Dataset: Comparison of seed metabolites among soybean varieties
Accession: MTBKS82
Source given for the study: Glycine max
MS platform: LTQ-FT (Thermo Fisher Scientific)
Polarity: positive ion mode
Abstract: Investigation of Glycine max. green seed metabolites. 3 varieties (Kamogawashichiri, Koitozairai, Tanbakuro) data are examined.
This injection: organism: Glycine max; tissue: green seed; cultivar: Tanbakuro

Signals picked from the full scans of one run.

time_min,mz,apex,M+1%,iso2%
51.10,1447.984,1.3e3,-,-
51.10,781.610,1.2e3,-,-
51.15,780.589,2.7e3,-,-
51.15,707.493,2.3e3,-,-
51.15,724.457,2.0e3,-,-
51.15,377.043,1.9e3,-,-
51.15,725.424,8.3e2,-,-
51.19,717.527,3.2e3,-,-
51.19,1082.498,3.0e3,-,-
51.19,1414.927,2.6e3,-,-
51.19,1494.760,1.7e3,-,-
51.19,724.528,1.5e3,42,-
51.19,745.422,1.4e3,-,-
51.19,943.643,1.3e3,-,-
51.19,1119.816,1.2e3,-,-
51.23,687.496,2.3e3,-,-
51.23,1132.707,2.3e3,-,-
51.23,1092.840,2.3e3,-,-
51.23,1036.776,1.5e3,-,-
51.23,740.469,1.4e3,-,-
51.23,559.343,1.3e3,-,-
51.23,1124.595,1.2e3,-,-
51.23,1467.033,1.1e3,-,-
51.23,1133.837,1.1e3,-,-
51.23,1118.864,9.8e2,-,-
51.27,780.514,4.5e3,56,-
51.27,1050.793,2.4e3,74,-
51.27,378.015,2.4e3,-,-
51.27,1121.731,1.8e3,-,-
51.27,708.400,1.7e3,-,-
51.27,710.475,1.6e3,-,-
51.27,716.489,1.3e3,-,-
51.27,1140.572,1.3e3,-,-
51.27,1140.706,1.2e3,-,-
51.27,1120.694,1.2e3,-,-
51.27,780.646,1.1e3,-,-
51.27,1124.743,1.1e3,-,-
51.27,1084.460,7.7e2,-,-
51.31,739.511,3.3e3,-,-
51.31,376.019,2.2e3,-,-
51.31,1119.645,1.7e3,-,-
51.31,919.655,1.2e3,-,-
51.31,1446.981,1.1e3,-,-
51.31,697.513,8.2e2,-,-
51.36,1489.021,2.7e3,-,-
51.36,1466.036,1.5e3,-,-
51.36,1132.612,1.0e3,-,-
51.36,876.561,9.7e2,-,-
51.36,741.501,9.6e2,-,-
51.36,859.583,8.4e2,-,-
51.36,716.558,8.3e2,-,-
51.40,782.561,3.3e3,37,-
51.40,1101.641,2.0e3,-,-
51.40,1118.598,1.2e3,-,-
51.40,693.450,1.1e3,-,-
51.40,738.471,1.1e3,-,-
51.40,625.252,8.7e2,-,-
51.44,695.465,1.5e3,-,-
51.44,1133.796,1.1e3,-,-
51.44,810.943,9.3e2,-,-
51.48,756.554,3.4e3,-,-
51.48,794.578,1.2e3,-,-
51.48,941.583,8.1e2,-,-
51.53,780.589,3.3e3,39,-
51.53,707.497,2.5e3,-,-
51.53,378.030,1.9e3,-,-
51.53,740.562,1.7e3,42,-
51.53,781.497,1.7e3,-,-
51.53,708.451,1.6e3,-,-
51.53,1133.708,1.6e3,-,-
51.53,709.439,1.0e3,-,-
51.53,1124.625,1.0e3,-,-
51.57,780.607,1.7e3,-,-
51.57,795.581,1.2e3,-,-
51.57,1487.868,8.5e2,-,-
51.61,1139.700,1.6e3,-,-
51.61,777.517,1.3e3,-,-
51.61,808.500,9.7e2,-,-
51.61,741.451,8.7e2,-,-
51.66,236.184,2.4e3,-,-
51.66,615.498,1.8e3,-,-
51.66,780.625,1.6e3,-,-
51.66,782.574,1.5e3,-,-
51.66,810.441,1.2e3,-,-
51.66,741.490,9.4e2,-,-
51.66,697.500,9.0e2,-,-
51.66,741.471,8.0e2,-,-
51.70,378.038,3.1e3,-,-
51.70,1490.027,1.3e3,-,-
51.70,353.725,1.0e3,-,-
51.74,777.552,1.5e3,-,-
51.74,725.442,1.1e3,-,-
51.79,1102.789,1.9e3,-,-
51.79,1465.030,1.3e3,-,-
51.79,699.596,1.3e3,-,-
51.79,740.563,1.2e3,-,-
51.79,1103.758,9.8e2,-,-
51.79,304.634,8.6e2,-,-
51.79,782.518,8.4e2,-,-
51.83,1118.815,2.2e3,-,-
